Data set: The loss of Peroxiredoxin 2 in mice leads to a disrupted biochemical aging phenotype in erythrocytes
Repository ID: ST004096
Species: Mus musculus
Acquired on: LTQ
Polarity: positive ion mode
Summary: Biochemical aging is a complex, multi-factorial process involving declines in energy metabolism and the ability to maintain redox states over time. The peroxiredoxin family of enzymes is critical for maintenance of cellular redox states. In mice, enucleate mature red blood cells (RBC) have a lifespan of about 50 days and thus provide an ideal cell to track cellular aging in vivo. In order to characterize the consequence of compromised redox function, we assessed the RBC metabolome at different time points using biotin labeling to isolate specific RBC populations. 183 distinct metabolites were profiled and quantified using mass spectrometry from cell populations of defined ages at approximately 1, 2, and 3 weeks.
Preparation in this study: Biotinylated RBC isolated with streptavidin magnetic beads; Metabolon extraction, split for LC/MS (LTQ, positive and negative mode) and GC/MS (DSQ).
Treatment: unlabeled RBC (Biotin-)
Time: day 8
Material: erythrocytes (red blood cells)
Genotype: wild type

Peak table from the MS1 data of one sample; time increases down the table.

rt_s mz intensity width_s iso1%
200 129.1 5.1e4 36 -
200 256.1 2.1e4 8 -
200 154.2 1.8e4 9 -
201 578.3 3.6e4 3 27
201 810.9 2.2e4 14 -
201 261.2 1.1e4 7 -
201 504.2 1.1e4 3 37
202 230.1 1.5e4 29 -
202 408.7 1.4e4 6 -
202 271.1 1.4e4 21 -
202 323.4 1.6e4 23 -
203 125.2 1.3e4 36 -
203 160.2 2.3e4 22 -
203 287.1 1.1e4 20 -
204 174.1 5.2e4 35 -
204 211.0 3.7e4 3 -
204 409.1 1.9e4 6 -
205 301.0 2.1e4 3 -
205 401.3 1.5e4 7 -
205 253.1 1.1e4 10 -
205 195.1 9.1e4 48 -
205 192.1 5.1e4 3 -
205 608.3 4.7e4 2 26
205 209.1 3.3e4 13 -
206 146.1 3.2e4 4 -
206 622.3 2.7e4 1 27
206 320.0 1.3e4 6 -
206 383.3 1.6e4 3 -
206 379.0 1.4e4 2 -
206 361.2 1.1e4 3 -
207 378.1 2.1e4 3 -
207 377.2 1.1e4 4 -
207 269.1 1.3e4 15 -
208 176.1 4.0e4 7 -
208 208.1 3.1e4 17 -
209 159.1 3.5e4 8 -
209 177.0 3.1e4 34 -
209 408.4 1.3e4 4 -
209 273.1 1.2e4 3 -
209 157.1 3.5e4 22 -
209 128.2 2.2e4 10 -
209 811.8 1.3e4 3 -
209 805.3 1.1e4 2 -
210 175.0 4.3e4 35 -
210 141.2 2.0e4 9 -
210 464.0 3.8e4 2 27
210 161.0 2.8e4 35 -
210 441.3 1.6e4 2 -
210 392.1 1.4e4 3 -
211 335.3 3.9e4 2 -
211 652.3 2.2e4 2 -
211 337.6 1.5e4 2 -
211 194.1 4.1e4 11 -
211 342.1 3.0e4 3 32
211 666.3 1.9e4 2 48
211 412.5 1.7e4 5 -
211 370.2 1.2e4 5 -
212 178.1 2.9e4 22 -
212 155.1 2.6e4 36 -
212 454.0 1.9e4 4 -
212 257.1 1.3e4 8 -
212 811.1 1.8e4 5 -
212 248.1 1.3e4 3 -
212 806.1 1.3e4 2 -
212 258.0 1.2e4 9 -
212 410.8 3.3e4 2 -
212 329.4 3.0e4 3 -
212 389.2 1.4e4 2 -
212 386.4 1.4e4 3 -
212 608.6 1.2e4 3 -
212 266.1 1.2e4 8 -
212 282.0 1.2e4 2 -
213 447.9 5.6e4 2 -
213 426.2 4.6e4 3 -
213 597.8 4.5e4 2 -
213 449.3 3.2e4 3 -
213 419.1 3.2e4 2 41
213 428.2 2.1e4 3 -
213 600.0 2.1e4 3 -
213 399.3 1.7e4 2 -
213 451.9 1.5e4 1 -
213 580.1 8.2e4 2 49
213 424.2 6.8e4 4 -
213 425.2 6.7e4 2 -
213 315.0 6.6e4 4 -
213 241.0 6.0e4 3 -
213 316.1 5.7e4 2 -
213 427.2 4.4e4 3 -
213 416.2 3.6e4 2 -
213 317.0 2.6e4 1 -
213 385.3 2.4e4 4 -
213 400.3 2.2e4 3 -
213 450.2 2.2e4 2 -
213 612.0 2.1e4 3 -
213 577.7 2.0e4 3 -
213 591.3 1.7e4 4 -
213 607.3 1.4e4 2 -
213 365.0 1.4e4 2 -
213 306.4 1.3e4 6 -
213 469.4 1.3e4 3 -
213 583.0 1.3e4 4 47
213 318.6 1.1e4 3 -
213 321.0 1.1e4 5 -
213 590.4 1.1e4 6 -
214 596.0 9.4e4 2 -
214 179.1 7.5e4 4 -
214 219.1 6.5e4 3 -
214 375.4 5.4e4 3 -
214 227.2 4.3e4 2 -
214 591.9 2.8e4 3 -
214 430.5 2.2e4 3 -
214 289.1 2.1e4 4 -
214 429.3 2.0e4 3 -
214 398.2 1.8e4 4 -
214 407.5 1.7e4 4 -
214 757.3 1.6e4 3 -
214 564.1 1.5e4 3 -
214 330.3 1.5e4 4 -
214 294.2 1.5e4 7 -
214 456.3 1.4e4 4 -
214 434.3 1.4e4 3 -
214 617.1 1.2e4 2 -
214 519.6 1.1e4 3 -
214 596.9 9.2e4 3 38
214 445.0 7.4e4 2 -
214 593.9 6.6e4 3 -
214 381.9 6.6e4 2 -
214 418.3 5.7e4 3 -
214 315.6 4.7e4 3 -
214 415.2 4.6e4 2 -
214 604.8 3.4e4 2 -
214 592.5 3.2e4 3 -
214 413.1 3.2e4 2 -
214 605.7 3.1e4 2 -
214 414.3 2.6e4 1 -
214 602.8 2.5e4 2 14
214 363.7 2.0e4 2 -
214 270.1 1.9e4 2 -
214 254.1 1.9e4 10 -
214 450.9 1.8e4 4 -
214 613.8 1.8e4 4 -
214 442.4 1.7e4 2 -
214 759.8 1.6e4 2 40
214 374.1 1.5e4 3 -
214 539.3 1.3e4 2 -
214 290.1 1.2e4 11 -
214 423.1 7.0e4 3 -
214 464.0 6.5e4 3 40
214 239.2 5.6e4 2 -
214 314.2 3.8e4 3 -
214 610.9 3.8e4 3 -
214 443.7 3.0e4 3 -
214 610.0 2.9e4 2 -
214 295.4 2.0e4 5 -
214 398.8 1.9e4 3 -
214 296.6 1.8e4 2 -
214 421.1 1.7e4 1 -
214 405.1 1.5e4 3 -
215 134.2 8.0e4 4 -
215 265.1 1.7e4 5 -
215 291.1 1.6e4 3 -
215 250.2 1.3e4 2 -
215 328.4 1.3e4 3 -
215 212.1 5.7e4 3 -
215 357.2 2.9e4 2 -
215 311.9 2.9e4 5 -
215 298.0 2.7e4 4 -
215 696.4 1.5e4 2 -
215 332.9 1.4e4 4 37
215 431.4 1.3e4 2 -
216 364.5 3.5e4 2 -
216 412.0 3.1e4 4 -
216 282.3 1.4e4 4 -
216 293.2 1.2e4 2 -
216 164.1 6.1e4 82 -
216 262.1 1.6e4 2 -
217 299.1 3.1e4 3 -
217 300.1 2.2e4 2 -
217 388.7 1.2e4 3 -
217 355.2 1.1e4 4 -
217 478.0 1.1e4 3 -
218 343.2 3.3e4 2 -
218 408.8 1.9e4 8 -
218 344.1 1.5e4 2 -
218 394.5 9.2e4 5 -
218 190.0 7.2e4 3 -
218 411.5 6.4e4 8 33
218 226.1 2.5e4 7 -
219 377.3 1.2e4 3 -
219 379.2 6.8e4 2 18
219 463.9 6.8e4 2 22
219 378.1 4.2e4 2 -
219 740.4 1.2e4 2 -
220 386.3 5.5e4 2 -
220 100.2 4.4e4 71 -
220 433.5 2.2e4 2 -
220 388.2 1.6e4 3 -
220 389.3 1.4e4 7 -
220 292.1 1.1e4 3 -
220 145.1 3.2e4 13 -
220 146.2 1.9e4 11 -
220 389.6 1.6e4 4 -
220 331.0 1.5e4 5 -
220 805.6 1.4e4 6 79
220 311.1 1.3e4 7 -
220 402.4 1.3e4 4 -
220 506.3 1.1e4 3 -
221 478.2 1.5e4 2 -
221 104.2 5.0e4 3 -
221 273.2 3.9e4 4 -
221 233.1 2.4e4 14 -
221 810.4 1.7e4 4 -
221 359.2 1.7e4 2 -
221 261.1 1.6e4 4 -
221 277.1 1.2e4 2 -
221 306.6 1.1e4 3 -
222 119.1 2.6e4 7 -
222 250.1 1.6e4 3 -
223 159.1 3.6e4 95 -
223 319.0 2.5e4 2 -
223 401.3 6.3e4 2 -
223 409.9 2.6e4 8 -
223 399.5 1.7e4 4 -
223 403.8 1.4e4 3 43
223 337.0 1.2e4 6 -
224 176.0 3.3e4 15 -
224 408.1 2.6e4 2 -
224 409.0 3.4e4 5 -
224 346.1 1.6e4 4 -
224 375.2 1.2e4 2 -
224 345.2 1.1e4 2 -
224 329.8 3.4e4 13 -
225 103.2 5.2e4 46 -
225 143.1 3.9e4 7 -
225 160.1 3.5e4 5 -
225 439.2 1.4e4 4 -
226 121.1 2.7e4 21 -
226 120.2 1.1e4 2 -
226 806.0 1.1e4 3 -
226 336.3 1.3e4 7 -
226 240.1 5.4e4 2 -
226 423.3 5.0e4 2 -
226 257.0 2.3e4 5 -
226 314.0 2.1e4 5 -
226 138.2 1.8e4 23 -
226 294.0 1.4e4 4 -
226 264.1 1.3e4 14 -
226 415.2 1.2e4 7 -
226 406.3 1.1e4 2 -
227 321.2 4.8e4 2 27
227 423.7 2.9e4 3 -
227 289.9 2.2e4 2 -
227 413.8 1.5e4 3 -
227 247.1 1.5e4 12 -
227 266.0 1.3e4 5 -
227 274.1 1.1e4 5 -
227 363.2 1.1e4 2 -
227 430.4 5.6e4 1 30
227 298.9 5.4e4 2 -
227 312.9 4.4e4 2 -
227 300.0 2.4e4 3 -
227 407.2 2.0e4 2 -
227 281.1 2.0e4 4 -
227 409.3 1.9e4 2 -
227 284.0 1.6e4 4 -
227 291.1 1.4e4 3 -
227 425.3 1.4e4 4 -
227 292.0 1.3e4 3 -
227 433.3 1.2e4 2 -
227 400.4 1.1e4 4 -
228 107.1 1.6e4 32 -
228 308.0 1.4e4 4 -
228 429.0 1.3e4 3 -
228 328.1 1.1e4 11 -
228 101.2 5.8e4 3 -
228 163.1 5.4e4 12 -
228 118.2 2.3e4 39 -
228 346.2 1.7e4 3 -
229 345.2 1.7e4 2 -
229 376.0 6.8e4 2 -
229 379.0 6.8e4 2 27
229 361.2 6.3e4 2 -
229 360.2 4.3e4 2 -
229 383.2 4.0e4 2 -
229 382.2 3.3e4 2 -
229 384.3 2.7e4 2 -
229 362.2 2.6e4 2 -
229 319.0 2.2e4 2 -
229 411.1 6.4e4 3 -
229 359.2 1.9e4 2 -
229 445.9 1.5e4 3 -
230 445.3 4.8e4 2 -
230 148.3 3.9e4 39 -
230 436.6 2.1e4 2 -
230 452.3 3.9e4 1 -
230 398.3 1.6e4 3 -
230 443.7 1.5e4 2 -
230 375.3 1.5e4 5 -
230 454.8 1.4e4 4 -
231 392.1 2.1e4 2 -
231 393.1 1.7e4 2 -
231 308.6 1.1e4 4 -
231 296.1 1.3e4 6 -
231 409.4 2.5e4 2 -
231 458.2 1.8e4 4 -
232 411.7 6.2e4 8 -
232 154.2 1.7e4 18 -
232 314.3 1.5e4 4 -
232 303.4 1.2e4 6 -
233 467.2 3.2e4 3 42
233 332.0 1.1e4 2 -
233 476.8 1.4e4 4 -
233 228.0 4.7e4 2 -
233 474.4 4.2e4 2 -
233 233.1 4.2e4 2 -
233 425.4 1.5e4 2 -
233 355.2 1.1e4 5 -
234 805.6 1.2e4 5 -
234 335.2 1.7e4 4 -
235 125.2 1.3e4 50 -
235 407.5 1.4e4 3 -
235 287.0 1.4e4 11 -
235 427.9 1.2e4 3 -
235 351.1 1.1e4 2 -
235 211.1 5.2e4 3 -
235 189.0 4.3e4 3 -
235 242.1 4.2e4 3 -
235 305.1 1.7e4 3 -
235 408.4 1.5e4 7 -
235 356.2 1.4e4 3 -
235 333.2 1.3e4 4 -
235 344.0 1.2e4 5 -
235 340.3 1.2e4 8 -
235 308.1 1.1e4 6 -
236 489.3 3.8e4 2 18
236 329.1 2.0e4 7 -
236 264.1 1.9e4 4 -
236 260.0 1.8e4 23 -
236 314.9 1.1e4 3 -
236 619.7 1.1e4 4 -
236 496.2 3.4e4 2 -
237 327.2 2.0e4 4 -
237 496.9 1.2e4 2 -
237 320.9 8.5e4 2 32
237 325.3 5.8e4 3 -
237 303.1 5.2e4 2 -
237 401.3 3.3e4 2 -
237 304.1 3.0e4 2 -
237 326.3 2.8e4 2 -
237 402.3 1.6e4 2 -
237 388.2 1.3e4 6 -
237 405.0 1.2e4 5 -
237 403.2 1.2e4 4 -
237 318.2 8.5e4 2 -
237 310.2 3.9e4 2 -
237 300.1 2.4e4 4 -
237 602.8 1.6e4 2 -
237 413.1 1.5e4 6 -
237 386.3 1.4e4 2 -
237 398.1 1.3e4 2 -
237 404.2 1.2e4 3 -
237 406.2 1.1e4 7 -
237 606.0 1.1e4 2 -
237 717.9 1.1e4 4 56
238 826.2 3.2e4 4 -
238 323.2 2.6e4 9 -
238 317.2 2.3e4 4 -
238 400.4 1.9e4 2 -
238 826.9 1.9e4 3 45
238 433.1 1.9e4 3 -
238 243.2 1.5e4 15 -
238 252.1 1.4e4 8 -
238 431.2 1.2e4 2 -
238 331.5 1.1e4 4 -
238 218.0 6.3e4 5 -
238 221.9 5.6e4 3 -
238 227.1 5.1e4 3 -
238 410.1 4.1e4 5 -
238 409.2 2.2e4 8 -
238 259.2 1.9e4 3 -
238 295.2 1.4e4 4 -
239 190.1 7.6e4 4 -
239 471.1 7.1e4 2 18
239 191.1 3.2e4 9 -
239 511.3 2.9e4 2 -
239 221.1 2.3e4 5 -
239 509.8 1.6e4 2 -
239 521.2 1.5e4 3 -
239 620.8 1.3e4 2 41
239 518.4 3.3e4 2 -
239 335.2 1.7e4 4 -
239 512.1 1.7e4 2 -
239 519.9 1.2e4 2 -
240 411.3 6.1e4 4 -
240 308.1 1.3e4 15 -
240 275.1 1.2e4 4 -
240 377.2 1.1e4 3 -
240 811.0 3.8e4 17 -
240 333.0 2.1e4 3 -
240 334.1 1.6e4 2 -
